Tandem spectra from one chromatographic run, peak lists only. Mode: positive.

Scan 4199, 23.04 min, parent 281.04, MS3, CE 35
[170.108,12%]
[191.286,35%]
[200.076,100%]
[248.164,23%]
[248.794,9%]
[263.292,50%]
[272.226,72%]

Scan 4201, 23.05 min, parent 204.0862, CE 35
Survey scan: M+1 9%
[95.924,17%]
[113.974,54%]
[125.875,33%]
[126.967,8%]
[137.961,20%]
[143.920,49%]
[144.929,10%]
[149.904,5%]
[156.056,23%]
[168.009,100%]
[186.062,51%]
[187.038,6%]

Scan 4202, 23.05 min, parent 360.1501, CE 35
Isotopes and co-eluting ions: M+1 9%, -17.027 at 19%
[148.011,4%]
[180.075,4%]
[213.178,7%]
[292.714,9%]
[306.215,8%]
[306.921,6%]
[324.804,100%]
[341.773,28%]
[342.868,87%]

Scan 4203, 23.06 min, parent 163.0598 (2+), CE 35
[84.967,5%]
[96.970,7%]
[107.101,6%]
[114.919,7%]
[116.930,90%]
[126.945,14%]
[134.885,23%]
[144.293,11%]
[144.939,100%]

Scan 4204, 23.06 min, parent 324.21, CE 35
[268.155,100%]

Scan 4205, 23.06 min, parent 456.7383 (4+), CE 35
[395.387,6%]
[402.944,19%]
[407.324,11%]
[411.945,27%]
[416.327,9%]
[438.407,8%]
[443.434,25%]
[447.889,47%]
[472.923,4%]
[482.753,5%]
[494.941,5%]
[500.799,10%]
[526.990,5%]
[531.105,4%]
[536.954,17%]
[542.810,100%]
[548.919,94%]
[554.857,84%]

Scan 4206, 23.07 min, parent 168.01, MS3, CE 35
[99.254,6%]
[108.981,5%]
[110.037,91%]
[121.957,4%]
[125.974,94%]
[127.082,10%]
[137.975,32%]
[140.143,7%]
[150.003,100%]

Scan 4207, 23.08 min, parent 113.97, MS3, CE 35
[95.381,12%]
[96.006,100%]

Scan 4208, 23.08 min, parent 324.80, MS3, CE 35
[282.065,100%]

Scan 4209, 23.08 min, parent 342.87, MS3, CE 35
[306.367,100%]
[324.124,72%]
[337.314,52%]

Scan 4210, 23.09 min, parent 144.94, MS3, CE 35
[71.094,4%]
[84.772,84%]
[98.842,69%]
[102.898,4%]
[108.838,32%]
[114.994,16%]
[116.871,7%]
[127.076,100%]

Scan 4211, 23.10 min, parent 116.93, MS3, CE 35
[68.789,6%]
[70.829,25%]
[89.048,8%]
[98.883,100%]

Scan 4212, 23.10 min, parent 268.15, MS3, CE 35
[212.108,100%]
[252.098,8%]

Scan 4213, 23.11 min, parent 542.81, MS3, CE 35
[428.984,6%]
[429.889,10%]
[460.758,12%]
[463.296,14%]
[465.550,16%]
[466.915,38%]
[508.802,13%]
[520.769,12%]
[524.895,25%]
[527.044,6%]
[530.801,100%]
[531.793,16%]

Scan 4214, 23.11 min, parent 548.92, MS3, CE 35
[433.054,6%]
[440.988,6%]
[460.783,9%]
[464.967,19%]
[470.898,16%]
[476.785,16%]
[482.888,53%]
[508.706,8%]
[514.931,4%]
[524.774,13%]
[526.907,14%]
[530.733,20%]
[536.809,100%]

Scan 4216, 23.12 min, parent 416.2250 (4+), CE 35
[362.502,4%]
[366.780,7%]
[371.465,33%]
[375.892,11%]
[402.852,25%]
[403.739,5%]
[407.399,100%]
[408.588,12%]
[476.795,7%]
[482.919,17%]
[488.969,54%]
[494.786,41%]
[500.806,83%]

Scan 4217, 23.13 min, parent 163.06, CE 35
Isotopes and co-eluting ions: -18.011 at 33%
[96.967,6%]
[114.894,8%]
[116.956,69%]
[134.838,29%]
[144.820,100%]

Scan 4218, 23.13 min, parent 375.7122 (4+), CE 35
[330.895,15%]
[335.388,11%]
[362.357,14%]
[366.907,76%]
[428.793,7%]
[434.824,36%]
[440.751,67%]
[446.766,100%]

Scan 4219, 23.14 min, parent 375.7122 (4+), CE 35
[330.915,16%]
[335.370,14%]
[355.023,6%]
[357.939,6%]
[362.536,10%]
[366.957,74%]
[428.915,7%]
[434.774,35%]
[440.902,88%]
[446.807,100%]

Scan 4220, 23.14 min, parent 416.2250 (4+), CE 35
[366.993,12%]
[371.403,22%]
[375.843,19%]
[402.982,23%]
[407.502,82%]
[408.353,8%]
[476.950,6%]
[483.030,21%]
[488.852,43%]
[489.621,4%]
[494.964,100%]
[500.880,60%]

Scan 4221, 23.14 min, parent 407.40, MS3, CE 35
[350.648,37%]
[353.367,14%]
[357.885,29%]
[360.945,4%]
[362.583,58%]
[365.951,7%]
[367.067,36%]
[386.465,100%]
[390.812,39%]
[394.037,100%]
[396.826,6%]
[398.379,99%]

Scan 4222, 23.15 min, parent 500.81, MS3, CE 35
[446.818,6%]
[464.954,9%]
[466.831,12%]
[472.748,6%]
[476.803,12%]
[482.741,37%]
[488.838,100%]

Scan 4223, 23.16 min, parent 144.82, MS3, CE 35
[99.003,69%]
[115.068,100%]
[126.588,15%]

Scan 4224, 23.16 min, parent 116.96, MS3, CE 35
[68.924,25%]
[70.861,100%]
[98.854,93%]

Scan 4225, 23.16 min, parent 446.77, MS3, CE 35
[392.898,15%]
[396.895,8%]
[400.766,17%]
[418.861,29%]
[423.035,5%]
[428.747,62%]
[434.775,100%]

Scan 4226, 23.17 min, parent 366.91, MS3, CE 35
[330.812,11%]
[334.171,7%]
[338.290,6%]
[341.495,10%]
[344.407,6%]
[346.143,16%]
[348.522,5%]
[349.125,5%]
[350.411,45%]
[353.495,27%]
[357.904,100%]

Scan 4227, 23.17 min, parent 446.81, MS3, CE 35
[392.807,14%]
[400.852,12%]
[414.831,5%]
[418.805,14%]
[422.799,7%]
[428.867,73%]
[434.934,100%]

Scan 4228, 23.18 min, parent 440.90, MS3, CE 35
[418.814,35%]
[422.906,10%]
[428.922,100%]

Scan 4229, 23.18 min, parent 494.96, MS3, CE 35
[433.090,7%]
[455.082,14%]
[459.065,5%]
[460.813,9%]
[466.906,16%]
[470.932,15%]
[472.894,10%]
[477.056,12%]
[482.803,100%]
[483.514,23%]

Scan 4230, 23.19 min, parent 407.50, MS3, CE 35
[144.851,5%]
[283.069,6%]
[350.407,12%]
[353.651,20%]
[357.843,29%]
[361.479,8%]
[367.007,20%]
[370.203,14%]
[382.213,49%]
[386.366,54%]
[391.212,22%]
[393.930,100%]
[395.636,12%]
[397.241,11%]
[398.516,92%]

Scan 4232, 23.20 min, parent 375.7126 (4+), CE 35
[330.909,14%]
[335.341,12%]
[357.905,7%]
[362.350,21%]
[366.960,95%]
[428.838,10%]
[434.774,38%]
[440.795,79%]
[446.894,100%]

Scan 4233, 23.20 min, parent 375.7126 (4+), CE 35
[330.960,15%]
[335.479,11%]
[362.565,17%]
[366.950,92%]
[418.887,6%]
[428.902,7%]
[434.848,40%]
[440.845,83%]
[446.831,100%]

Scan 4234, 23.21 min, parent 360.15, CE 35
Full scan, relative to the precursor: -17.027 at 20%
[179.988,7%]
[213.122,10%]
[259.161,5%]
[289.042,9%]
[296.111,7%]
[324.195,22%]
[325.019,100%]
[329.841,5%]
[342.306,43%]
[343.008,39%]

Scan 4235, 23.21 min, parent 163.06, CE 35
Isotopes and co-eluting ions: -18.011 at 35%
[96.963,7%]
[102.878,6%]
[114.880,7%]
[116.898,84%]
[126.884,15%]
[134.926,26%]
[144.927,100%]

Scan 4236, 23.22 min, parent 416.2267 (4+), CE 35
[333.734,4%]
[362.445,8%]
[366.903,9%]
[371.465,26%]
[375.741,15%]
[398.518,13%]
[402.893,31%]
[404.913,5%]
[407.447,100%]
[473.048,5%]
[476.781,7%]
[482.789,24%]
[488.861,57%]
[494.749,83%]
[500.894,78%]

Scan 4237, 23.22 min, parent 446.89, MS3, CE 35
[392.705,24%]
[400.859,13%]
[414.919,5%]
[418.804,45%]
[422.831,4%]
[428.837,65%]
[434.747,100%]

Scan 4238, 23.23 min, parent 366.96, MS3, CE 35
[333.995,6%]
[341.428,10%]
[345.944,9%]
[350.384,66%]
[353.290,26%]
[357.856,100%]

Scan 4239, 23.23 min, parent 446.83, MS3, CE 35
[393.028,15%]
[401.065,13%]
[418.845,39%]
[428.846,44%]
[434.874,100%]

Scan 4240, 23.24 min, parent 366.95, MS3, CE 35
[341.526,7%]
[346.030,17%]
[348.910,8%]
[350.472,41%]
[353.428,30%]
[355.085,6%]
[357.878,100%]

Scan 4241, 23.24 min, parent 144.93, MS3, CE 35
[70.895,15%]
[80.910,5%]
[84.915,40%]
[98.961,60%]
[101.044,21%]
[102.628,6%]
[103.949,6%]
[109.103,11%]
[114.915,5%]
[126.936,100%]

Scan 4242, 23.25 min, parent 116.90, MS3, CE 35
[68.811,28%]
[71.002,37%]
[99.028,100%]

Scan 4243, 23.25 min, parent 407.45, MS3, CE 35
[320.541,12%]
[350.453,6%]
[361.097,6%]
[362.270,16%]
[366.877,23%]
[369.916,9%]
[377.578,14%]
[380.388,4%]
[381.851,11%]
[386.476,25%]
[390.759,6%]
[391.438,7%]
[393.998,13%]
[398.356,100%]

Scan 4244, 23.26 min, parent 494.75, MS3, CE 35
[432.963,7%]
[435.188,7%]
[448.699,9%]
[454.887,4%]
[457.114,9%]
[464.779,7%]
[476.874,21%]
[482.863,100%]

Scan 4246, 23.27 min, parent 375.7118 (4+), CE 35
[330.797,14%]
[335.275,15%]
[362.476,14%]
[366.872,100%]
[428.803,6%]
[434.723,37%]
[440.790,68%]
[446.877,81%]

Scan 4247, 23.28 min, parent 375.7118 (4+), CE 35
[330.864,13%]
[335.376,14%]
[350.343,4%]
[362.542,17%]
[366.970,100%]
[428.834,8%]
[434.817,37%]
[440.907,59%]
[446.927,83%]

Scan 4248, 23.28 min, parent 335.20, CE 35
[297.761,8%]
[321.802,53%]
[326.296,100%]

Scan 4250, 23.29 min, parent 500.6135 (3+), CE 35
[392.816,33%]
[401.083,5%]
[418.859,48%]
[428.942,87%]
[434.804,17%]
[440.712,14%]
[454.828,8%]
[465.098,6%]
[476.905,9%]
[482.777,45%]
[488.811,100%]
[642.545,4%]
[651.508,4%]
[660.765,14%]
[669.684,8%]

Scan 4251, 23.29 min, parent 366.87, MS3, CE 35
[317.399,4%]
[333.833,10%]
[341.118,7%]
[346.044,18%]
[350.231,50%]
[353.408,7%]
[357.876,100%]

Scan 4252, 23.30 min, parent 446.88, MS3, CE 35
[392.703,14%]
[396.818,6%]
[400.842,6%]
[404.699,7%]
[418.819,18%]
[422.718,4%]
[428.805,100%]
[434.758,99%]

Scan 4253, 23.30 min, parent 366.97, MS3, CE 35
[345.997,13%]
[350.402,43%]
[353.501,20%]
[357.908,100%]

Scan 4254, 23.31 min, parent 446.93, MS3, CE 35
[392.936,12%]
[396.744,7%]
[400.670,9%]
[408.780,4%]
[418.888,35%]
[423.074,18%]
[428.939,73%]
[434.813,100%]

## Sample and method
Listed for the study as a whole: food metagenome, blank sample
MS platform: LTQ-FT (Thermo Fisher Scientific)
Run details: organism: food metagenome; food: Lactic acid bacteria beverages
Study: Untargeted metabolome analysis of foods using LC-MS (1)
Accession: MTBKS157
